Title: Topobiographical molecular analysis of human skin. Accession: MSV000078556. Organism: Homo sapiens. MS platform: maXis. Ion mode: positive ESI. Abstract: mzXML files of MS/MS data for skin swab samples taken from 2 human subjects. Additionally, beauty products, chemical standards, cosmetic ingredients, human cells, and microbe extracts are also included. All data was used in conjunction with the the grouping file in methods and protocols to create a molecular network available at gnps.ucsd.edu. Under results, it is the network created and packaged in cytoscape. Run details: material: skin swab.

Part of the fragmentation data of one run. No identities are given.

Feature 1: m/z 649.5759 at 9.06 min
115.1094 2
117.0906 2
209.0320 1
223.1374 1
259.1707 1
282.2569 2
337.1042 100
338.1071 22
365.1369 3
407.3569 2
618.9922 1
629.4483 2
630.4413 1
637.9398 2
638.4177 2
645.9490 4
646.1160 2
646.4513 5
646.9519 2
647.4791 4
647.5834 1
647.7792 2

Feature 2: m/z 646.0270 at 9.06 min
141.0889 17
173.1516 17
177.0917 17
232.1966 23
233.1740 21
255.2322 18
337.1041 95
353.2631 18
405.3210 20
611.4239 17
636.8045 31
637.1434 39
639.8051 17
641.4957 18
641.9566 26
642.4444 46
643.1812 21
643.5010 40
643.8506 27
644.1404 41
644.4197 27
644.4750 100

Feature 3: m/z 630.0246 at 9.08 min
115.1109 34
117.0909 21
173.1533 100
174.1556 12
175.1332 21
231.1938 46
233.1723 26
241.1967 17
243.1755 27
269.7190 28
270.2188 15
272.1976 11
289.2349 18
298.7394 13
299.2394 11
301.2173 12
327.7611 19
347.2791 10
356.7865 12
626.9744 75
627.4753 84
627.9777 41

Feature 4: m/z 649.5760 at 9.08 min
115.1138 3
117.0912 4
118.0959 2
131.1077 1
173.1540 7
175.1333 3
243.1783 1
290.2389 2
337.1047 100
338.0682 1
338.1089 14
339.1045 2
359.2689 1
640.9843 2
641.4779 2
641.7786 1
642.0095 5
645.9581 9
646.4554 11
646.5706 3
646.9546 10
647.4640 7

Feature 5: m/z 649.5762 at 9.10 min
115.1107 5
173.1518 7
231.1957 5
255.2305 3
272.1936 3
280.1828 3
283.2647 3
301.2166 3
337.1039 100
338.1071 24
339.1074 7
371.7930 3
637.9354 7
638.4442 3
640.9924 8
641.4888 6
645.9537 12
646.4520 12
646.7773 4
646.8123 5
646.9552 20
647.4526 10

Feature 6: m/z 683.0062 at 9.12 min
185.1315 7
243.0962 7
255.9321 5
337.1043 37
338.1084 50
339.1115 7
340.1105 7
365.1345 100
366.1389 70
367.1418 34
397.3313 6
614.4842 5
620.0858 6
640.4428 35
640.9454 20
641.4503 22
641.9506 9
648.4353 6
657.9260 7
658.4208 7
663.4484 10
663.4792 7

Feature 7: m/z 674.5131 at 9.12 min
107.0869 6
147.1148 5
173.1557 5
177.1128 5
253.8720 6
283.2665 6
335.1733 6
337.1058 58
365.1350 100
629.9671 5
635.4739 10
640.4457 77
640.8221 5
640.9419 48
641.1393 5
641.4454 18
641.9456 9
642.4488 8
671.4368 5
671.9933 6
672.4801 11
672.7415 5

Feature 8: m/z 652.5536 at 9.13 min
115.1119 4
173.1524 7
231.1965 6
233.1831 3
289.2362 3
337.1039 100
338.1069 25
339.1154 6
365.1392 4
626.9720 4
627.4746 3
641.4883 6
642.9930 3
648.9363 6
649.4275 12
649.5046 44
649.8666 3
649.9303 5
650.0067 62
650.4180 5
650.5109 21
651.0103 10

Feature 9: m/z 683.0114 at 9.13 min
207.1448 4
249.0546 4
337.1032 63
338.1069 20
339.1083 11
365.1353 100
366.1378 52
367.1392 10
541.8364 5
551.3286 4
628.3811 5
640.4446 18
640.9462 17
641.4509 5
657.9127 5
658.4054 6
663.4425 6
680.9052 5
680.9937 7
681.1955 5
681.4402 7
681.5038 7

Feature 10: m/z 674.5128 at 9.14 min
127.1496 5
233.1700 5
261.9176 5
283.2598 5
335.2112 6
337.1049 36
342.3012 5
365.1361 100
366.1412 10
386.2926 5
531.3406 5
635.4590 5
640.4449 64
640.9476 37
641.4528 19
641.9413 14
653.4522 7
658.3901 5
672.0012 9
672.3937 8
672.4798 6
672.9922 5

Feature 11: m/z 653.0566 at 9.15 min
107.9687 3
115.1088 3
117.0905 5
173.1558 6
231.1965 3
273.2707 3
337.1040 100
338.1075 28
339.1045 3
626.9729 4
627.4776 4
629.4557 3
640.9871 3
641.5044 3
649.4387 6
649.5059 29
649.9374 5
650.0042 31
650.5120 33
651.0076 17
651.5204 5
651.5386 5

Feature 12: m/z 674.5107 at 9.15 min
273.1590 5
283.2615 7
297.2787 6
337.1038 42
338.1114 6
360.1964 5
363.2100 5
365.1352 100
398.9814 5
472.0191 5
588.8287 5
639.3730 5
640.4429 72
640.9431 46
641.4504 20
641.9441 6
642.4591 5
651.9370 5
655.4276 9
670.9648 5
672.4809 8
672.9336 6

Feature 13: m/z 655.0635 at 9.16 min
175.1322 7
233.1677 10
243.1906 8
305.2153 9
337.1041 96
338.1078 70
339.1037 16
340.1067 10
365.1381 11
417.8484 8
417.9744 7
438.3535 7
626.9824 19
627.4758 21
627.9601 10
630.4559 10
651.5031 10
651.5563 12
651.9822 100
652.4825 85
652.9844 61
653.4828 33

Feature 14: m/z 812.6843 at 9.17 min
115.1103 16
117.0916 14
173.1535 43
174.1600 14
176.1432 13
231.1943 18
235.1325 11
365.1317 23
366.1394 20
423.3372 13
640.4574 13
640.9371 19
641.4406 21
641.9487 16
798.3723 13
801.0936 16
801.6620 15
809.6148 100
809.6792 12
810.1135 81
810.6166 71
811.1282 30

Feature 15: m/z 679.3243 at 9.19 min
105.0336 2
173.1533 2
229.1591 2
233.1157 2
282.9558 2
304.0499 2
337.1043 38
338.1077 11
339.1146 2
340.9457 2
365.1352 100
366.1382 32
367.1403 3
375.7760 2
439.2022 2
484.8179 2
527.3480 2
640.4378 5
640.9481 3
641.4456 3
656.4233 2
657.4013 2

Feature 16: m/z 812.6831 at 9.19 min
115.1123 20
117.0901 11
173.1538 21
174.1699 9
175.1281 10
175.1710 10
231.1912 11
232.1786 8
232.2100 9
283.2622 8
293.9157 8
299.7457 9
311.2159 11
337.1015 10
365.1342 22
640.4460 12
808.8898 8
809.6185 90
809.8649 10
810.1198 100
810.6230 61
811.1119 33

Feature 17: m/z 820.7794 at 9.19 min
111.0800 6
141.1173 9
153.0947 6
174.1541 5
205.1212 5
243.9482 6
248.2680 6
263.1159 6
283.2624 100
284.2679 24
285.2676 8
290.1004 6
295.2602 5
301.7247 5
312.7505 5
365.1384 16
431.2527 5
482.8630 5
506.4029 5
774.8643 5
817.3912 6
818.5906 12

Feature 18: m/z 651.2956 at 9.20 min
115.1119 3
117.0904 3
173.1560 15
175.1277 3
214.1538 2
220.1894 3
227.2018 3
231.1960 8
233.1741 3
234.1744 3
289.2361 3
337.1048 100
338.1087 27
361.2274 4
362.2353 3
371.2315 2
640.9957 3
647.4506 2
648.4313 11
648.9332 8
649.4338 10
649.5021 7

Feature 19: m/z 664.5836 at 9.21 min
115.1100 58
117.0907 59
173.1528 80
174.1830 29
269.7219 44
301.2104 28
327.7499 27
337.1014 27
353.0737 35
524.4073 34
629.4523 27
650.8119 28
656.0002 61
656.5009 100
656.9972 30
657.1736 40
657.5046 37
658.1639 30
658.4837 56
661.8306 78
662.1586 33
662.4990 61

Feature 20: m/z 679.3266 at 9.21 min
126.1027 2
159.1409 3
173.1552 3
201.0217 2
231.1933 2
233.1735 4
283.2633 2
284.2851 2
296.8887 2
337.1054 46
338.1070 10
365.1366 100
366.1409 22
367.1359 4
368.1494 2
640.4418 2
641.4440 2
658.4167 2
664.4388 3
676.5038 3
676.6329 3
677.5728 2

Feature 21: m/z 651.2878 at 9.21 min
117.0924 3
173.1519 9
187.1308 2
205.1192 3
231.1912 4
233.1753 5
311.2055 2
331.2406 3
337.1050 100
338.1087 28
339.1151 5
347.2789 4
349.2577 3
366.1380 3
406.3323 3
619.3888 3
641.0045 3
642.9084 3
648.4330 13
648.9375 4
649.4267 4
649.5021 7

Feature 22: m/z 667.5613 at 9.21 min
115.1124 19
117.0885 12
159.1359 6
173.1562 16
233.1979 9
234.1807 8
353.0797 12
601.4423 7
640.9418 9
655.9965 15
656.5007 15
657.0054 14
658.4833 7
663.8406 7
664.5129 100
664.5906 12
664.6422 7
664.8245 10
665.0125 84
665.5166 36
665.6057 7
666.0109 23

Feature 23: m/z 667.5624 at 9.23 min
115.1121 33
117.0911 13
173.1543 24
233.1738 11
272.1932 8
298.7450 10
365.1333 7
371.2548 8
485.3394 7
655.9966 30
656.4972 13
656.9982 12
658.4544 8
658.4934 7
658.9774 15
659.4802 8
664.5117 79
664.6083 8
665.0120 100
665.5148 58
665.8301 8
666.0125 31

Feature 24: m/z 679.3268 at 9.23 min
116.0803 2
241.1894 2
291.2090 1
295.2262 2
322.9089 1
337.0547 1
337.1047 42
337.8436 2
338.1085 8
360.2765 1
365.0470 1
365.1355 100
366.1385 22
367.1383 6
379.2336 2
399.3200 1
452.8460 1
641.4479 2
664.4958 2
676.6141 2
677.4597 2
677.5044 2

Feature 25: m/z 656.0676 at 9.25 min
115.1109 32
117.0928 24
173.1527 100
175.1357 32
231.1974 44
233.1756 39
269.7189 40
270.2192 25
289.2367 20
298.7406 24
299.2426 25
301.2176 22
309.2796 32
327.7618 37
330.2392 21
337.1050 63
338.1110 63
339.1092 43
356.7768 23
401.2272 22
653.5077 29
654.5327 26

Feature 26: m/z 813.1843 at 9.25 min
115.1122 12
117.0910 11
157.1228 5
173.1539 17
174.1595 9
175.1316 5
231.1942 14
233.1768 7
365.1366 13
366.1417 5
424.3252 5
429.2834 5
543.3825 5
801.1003 7
801.6143 8
803.5785 5
809.5381 6
809.6161 68
810.1188 100
810.6187 78
811.1155 32
811.6198 14

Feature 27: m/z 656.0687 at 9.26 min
115.1122 33
117.0926 30
173.1531 100
174.1590 18
231.1946 77
233.1761 40
234.1789 23
243.1753 21
269.7181 41
289.2415 21
298.7409 65
327.7619 33
330.2426 18
337.1035 67
338.1054 31
339.1095 28
356.7812 29
365.1359 18
371.2335 18
411.3557 21
543.3848 18
654.5005 22

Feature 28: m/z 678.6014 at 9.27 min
117.0896 1
173.1531 1
241.2480 1
251.1302 1
283.2587 1
337.1052 50
338.1078 12
356.2724 1
365.1362 100
366.1395 31
367.1420 3
368.1449 1
496.2757 1
552.3336 2
670.5131 1
674.9767 2
675.4767 5
675.8454 2
675.9811 4
676.6134 1
676.6234 2
676.8744 1

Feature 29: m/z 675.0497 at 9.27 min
133.0822 3
195.0984 4
243.1062 3
283.2672 6
305.2520 3
335.2274 3
337.1056 47
338.1089 4
365.1360 100
366.0354 3
366.1442 13
377.2228 3
588.5840 3
629.4443 3
645.7145 3
666.4578 3
666.9591 4
667.9708 3
670.5280 3
671.4717 6
672.8922 3
673.0427 4

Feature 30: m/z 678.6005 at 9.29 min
115.1110 1
117.0909 1
173.1541 4
175.1332 1
231.1971 2
243.0994 2
337.1041 47
338.1099 10
365.1358 100
366.1402 25
367.1409 6
368.1403 1
656.9884 2
663.4611 3
670.0121 2
670.5137 1
674.9750 5
675.4720 6
675.9683 5
676.4672 2
676.6141 3
676.9739 2

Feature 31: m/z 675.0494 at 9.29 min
115.1091 4
117.0916 7
173.1566 3
175.1314 3
231.1980 3
283.2651 5
305.2435 3
337.1035 47
337.1565 4
338.1063 5
365.1353 100
366.1392 8
613.4697 3
666.4614 6
669.9980 4
671.4720 12
671.9789 6
672.4771 3
672.5104 4
672.5773 4
673.4601 7
673.5013 4

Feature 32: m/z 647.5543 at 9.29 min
115.1110 7
117.0904 7
118.0995 3
173.1529 14
174.1576 4
231.1945 6
233.1751 9
289.2323 6
291.2175 9
337.1038 100
338.1075 11
365.1433 3
407.2967 3
465.3417 4
523.3895 6
638.7858 3
639.4663 3
644.1363 5
644.4657 4
645.4634 4
645.5234 6
645.7949 5

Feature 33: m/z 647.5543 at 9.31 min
115.1119 9
117.0911 6
173.1541 19
174.1533 4
175.1300 6
231.1938 12
233.1751 8
234.1782 4
289.2338 3
290.2216 4
291.2153 9
333.2119 3
337.1043 100
338.1077 11
349.2598 8
350.2515 3
407.3051 4
425.3109 3
465.3474 4
503.8552 3
523.3818 4
645.4677 4

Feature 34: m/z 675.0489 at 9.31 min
115.1094 4
117.0876 4
173.1517 11
283.2644 4
291.2162 3
337.1042 56
338.1058 3
359.2298 3
364.9856 3
365.1349 100
366.1419 10
652.9174 3
656.0013 3
665.3450 3
666.4651 3
666.9632 5
670.0135 3
670.5211 3
670.9705 13
671.4669 21
671.9738 6
673.4877 4

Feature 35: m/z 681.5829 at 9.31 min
115.1105 2
173.1567 2
337.1052 40
338.1079 15
339.1098 2
365.1361 100
366.1372 23
367.1406 7
401.2267 2
655.9887 2
656.5051 2
670.5269 2
677.4518 2
677.9488 7
678.0239 2
678.4540 6
678.5270 32
678.9604 3
679.0263 28
679.4584 2
679.5254 17
680.0302 4

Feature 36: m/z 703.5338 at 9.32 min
115.1098 2
163.0775 3
218.0233 2
309.2773 4
323.2730 2
329.0612 2
365.1357 100
366.1405 9
454.7769 2
486.8423 2
538.4822 2
646.5312 3
658.4698 3
669.4644 23
669.9698 14
670.4705 11
670.9756 3
671.4760 3
701.0211 5
701.2011 4
701.5178 2
703.5382 3

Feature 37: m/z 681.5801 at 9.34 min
115.1134 2
173.1532 5
231.1973 3
337.1049 43
338.1076 11
365.1356 100
366.1393 24
367.1390 4
551.3234 2
655.9938 3
656.4973 3
670.0096 2
670.5115 3
671.0096 2
677.9518 9
678.4581 6
678.5272 42
678.9567 3
679.0269 43
679.5300 18
679.9557 2
680.0344 11

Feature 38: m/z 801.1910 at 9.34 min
115.1129 41
117.0892 49
173.1520 100
229.1920 29
231.1940 60
232.1967 25
233.1723 32
243.1785 22
269.7212 24
270.2198 35
289.2379 30
301.7176 21
327.7590 34
356.7811 20
371.2423 27
394.8054 38
429.2771 23
430.9140 20
646.5415 29
669.4607 35
669.9792 28
797.6275 26

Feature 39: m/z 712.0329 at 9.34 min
115.1119 9
149.1305 8
177.0926 8
193.1205 8
283.2634 12
337.1170 8
365.1351 69
366.1387 77
367.1418 31
368.1394 10
381.1055 8
397.3751 8
516.2392 8
646.5363 11
656.3975 9
669.4633 100
669.9628 60
670.4695 29
677.4495 12
686.9258 15
687.9675 8
709.4370 15

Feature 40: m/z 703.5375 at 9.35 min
146.1206 2
151.1476 2
173.1470 2
283.2680 2
309.2755 2
365.1355 100
365.2328 2
366.1371 11
367.1263 2
649.4122 2
656.4943 2
657.0089 2
658.5080 2
659.4777 3
669.4672 30
669.6360 2
669.9662 19
670.4717 11
670.9690 4
683.9557 4
701.5392 4
701.9351 2

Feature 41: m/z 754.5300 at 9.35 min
157.1207 7
227.2008 6
243.1507 7
306.1925 6
337.1031 20
365.1333 11
395.3604 6
411.3233 6
417.2477 6
444.2766 6
483.8594 7
521.1975 6
661.9102 7
669.4621 100
669.9687 50
670.4634 21
670.9614 7
711.9708 9
751.5452 9
752.0610 7
752.1809 7
752.9281 7

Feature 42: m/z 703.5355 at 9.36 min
115.1118 2
155.1407 2
163.0764 3
191.1362 2
243.0937 4
309.2766 2
320.2451 2
343.1538 3
365.1360 100
366.1403 14
366.2250 2
621.4481 3
643.4297 3
650.4307 2
669.4674 29
669.9677 22
670.4707 9
670.9702 3
671.4826 3
678.9595 3
700.5154 6
701.5262 3

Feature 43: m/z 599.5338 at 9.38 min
113.0605 4
129.0578 4
151.1100 7
161.1312 5
177.1605 4
183.1001 4
215.1790 4
229.1558 4
253.1408 4
277.1833 5
295.1917 8
296.1949 6
298.7376 5
329.2593 4
338.1099 4
365.1362 8
411.3620 100
412.3651 41
413.3660 6
414.3699 4
514.9207 4
516.9665 4

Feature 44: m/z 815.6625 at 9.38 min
115.0764 3
115.1109 9
117.0898 3
173.1538 7
174.1553 2
231.1966 7
289.2393 4
311.2184 2
369.2694 2
370.2596 3
387.2718 2
429.2831 2
443.2921 3
736.5209 2
738.4970 3
803.5926 3
811.6303 2
812.0933 52
812.5934 100
813.0959 94
813.6002 24
814.0945 13

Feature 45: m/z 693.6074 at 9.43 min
115.1114 100
117.0905 84
157.1230 35
173.1530 90
175.1277 56
231.1932 25
233.1704 24
255.2315 25
261.2038 23
298.7361 35
327.7615 32
328.2547 48
353.0800 36
365.1303 24
622.4395 25
685.0247 81
685.5121 41
686.0228 50
687.4727 33
687.9785 32
691.0153 26
691.5466 24

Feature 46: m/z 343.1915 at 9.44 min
104.9233 6
105.0319 37
120.9061 6
163.0746 100
164.0790 4
165.0769 5
225.0719 6
260.9307 6
279.1689 6
305.2536 7
309.2043 6
320.1097 6
327.2168 6
341.2667 15

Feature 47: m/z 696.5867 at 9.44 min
115.0728 6
115.1108 9
117.0907 10
173.1535 9
175.1281 5
231.1963 7
233.1741 4
298.7448 5
309.2862 4
369.2634 5
381.1114 5
427.2976 4
601.4291 4
679.4588 4
685.0218 8
685.5128 8
686.5197 4
693.5313 100
694.0320 68
694.2450 4
694.5342 41
695.0368 25

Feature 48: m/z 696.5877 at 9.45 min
115.1110 8
117.0911 6
173.1524 7
175.1324 2
231.1922 2
232.1973 3
233.1694 3
269.7169 5
301.2124 2
347.2789 2
356.7763 3
381.1088 2
685.0176 10
685.5164 6
686.0245 3
687.4949 3
687.9864 2
693.5314 72
693.8566 2
694.0314 100
694.5311 49
695.0340 15

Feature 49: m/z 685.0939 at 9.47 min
115.1097 43
173.1524 100
175.1331 35
231.1948 36
233.1739 37
243.1781 25
269.7184 24
270.2195 25
272.1953 44
289.2407 37
298.7386 33
301.2123 25
327.7621 48
337.1071 30
356.7840 34
367.1397 23
371.2464 26
681.4956 31
682.5076 23
683.0280 25
683.1710 31
683.5142 26

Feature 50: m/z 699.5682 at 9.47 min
115.1111 4
117.0904 3
163.0743 3
164.0848 2
173.1525 4
231.1937 4
233.1756 3
272.1969 3
369.2614 2
429.2843 4
447.2893 3
487.3310 3
488.3248 3
687.4937 4
687.9907 4
688.5031 5
695.5218 2
696.0086 68
696.5112 100
697.0149 58
697.5143 24
698.0130 9

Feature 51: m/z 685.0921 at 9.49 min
115.1114 29
117.0914 22
173.1527 100
231.1977 42
233.1741 42
243.1766 22
269.7176 33
270.2188 13
272.1953 20
273.2051 13
289.2382 26
298.7390 26
299.2397 13
327.7614 21
328.2609 14
347.2805 12
356.7772 12
366.1377 13
367.1389 18
385.8028 16
683.1711 16
683.5104 22

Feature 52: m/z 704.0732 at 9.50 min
115.1148 2
142.8752 2
163.0744 4
173.1514 4
309.2789 4
311.2964 2
343.1517 2
365.1362 100
365.2063 1
365.8002 2
366.1395 14
696.5020 2
699.5338 2
699.9894 2
700.4902 12
700.8524 2
700.9846 2
700.9982 3
701.4986 2
701.8456 2
702.0283 2
702.5029 2

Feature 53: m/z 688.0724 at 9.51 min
115.1119 27
117.0916 22
173.1524 59
175.1310 15
214.1557 9
231.1955 31
233.1737 26
269.7177 22
272.1962 15
289.2371 12
298.7413 20
299.2390 9
301.2153 10
327.7626 15
328.2591 8
347.2735 10
356.7803 8
385.8075 9
685.0172 100
685.5187 77
686.0161 43
686.5207 12

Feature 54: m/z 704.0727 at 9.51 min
173.1524 4
175.1302 2
283.2668 3
347.2848 2
365.1351 100
366.1378 19
417.2145 2
463.2525 2
695.4709 3
695.9814 3
696.4795 2
699.0316 3
699.5059 2
699.9857 7
700.0704 2
700.4963 10
700.6500 2
700.9968 6
701.1898 3
701.5186 4
702.1956 4
702.5016 3

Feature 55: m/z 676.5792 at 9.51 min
115.1088 3
117.0914 4
163.0696 2
173.1528 6
174.1551 2
175.1301 2
231.1947 3
233.1739 2
243.1020 2
283.2666 2
337.1029 65
338.1065 3
339.1113 2
347.2823 3
365.1349 100
366.1386 18
379.2441 2
380.2489 2
407.3029 2
465.3361 2
673.4618 2
674.9940 2

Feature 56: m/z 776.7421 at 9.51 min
173.1546 12
233.2123 10
235.1565 11
243.1688 11
255.2325 11
270.7065 12
272.9091 10
283.2615 100
284.2663 25
293.1929 10
318.2269 10
327.9110 10
349.7530 11
359.2384 10
447.2783 11
447.8870 11
482.8925 11
522.3637 11
648.4842 12
696.5333 21
698.4891 21
698.9858 19

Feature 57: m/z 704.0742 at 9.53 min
115.1109 2
117.0903 2
173.1534 6
177.1763 2
211.0951 3
225.0450 2
231.1962 2
283.2601 3
309.2828 4
338.7242 2
365.1357 100
366.1375 14
695.9758 3
696.4592 2
699.4856 2
699.5291 2
699.9902 8
700.4928 13
701.0034 3
701.2097 2
701.5150 3
702.5149 3

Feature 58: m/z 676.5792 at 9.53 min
115.0748 2
115.1121 2
117.0897 3
173.1524 7
175.1323 6
231.1982 4
233.1771 4
234.1764 1
262.2008 1
291.2182 2
307.2600 1
337.1044 44
338.1064 6
339.1115 2
349.2596 2
365.1350 100
366.1392 19
405.3209 1
407.3028 2
523.3920 1
663.4550 3
674.5017 2

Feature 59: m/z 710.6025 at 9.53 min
115.1105 3
282.2735 3
365.1339 100
366.1396 38
367.1438 6
659.5281 3
685.5214 9
699.0363 4
699.5372 5
700.0496 3
700.5570 3
706.6410 3
706.8365 3
706.9792 13
707.2667 3
707.4778 11
707.5455 45
707.8476 3
707.9724 7
708.0476 52
708.5493 31
709.0522 8

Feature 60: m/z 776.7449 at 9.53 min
214.1507 20
272.1971 9
283.2623 100
295.2329 9
323.2370 9
337.0978 16
349.9987 11
351.7528 11
446.3138 13
456.3125 10
494.7878 10
517.8481 10
648.4848 10
696.0135 21
696.5148 16
698.4933 23
698.9944 32
699.9867 12
716.4649 9
753.0366 10
774.6086 12
774.6580 11
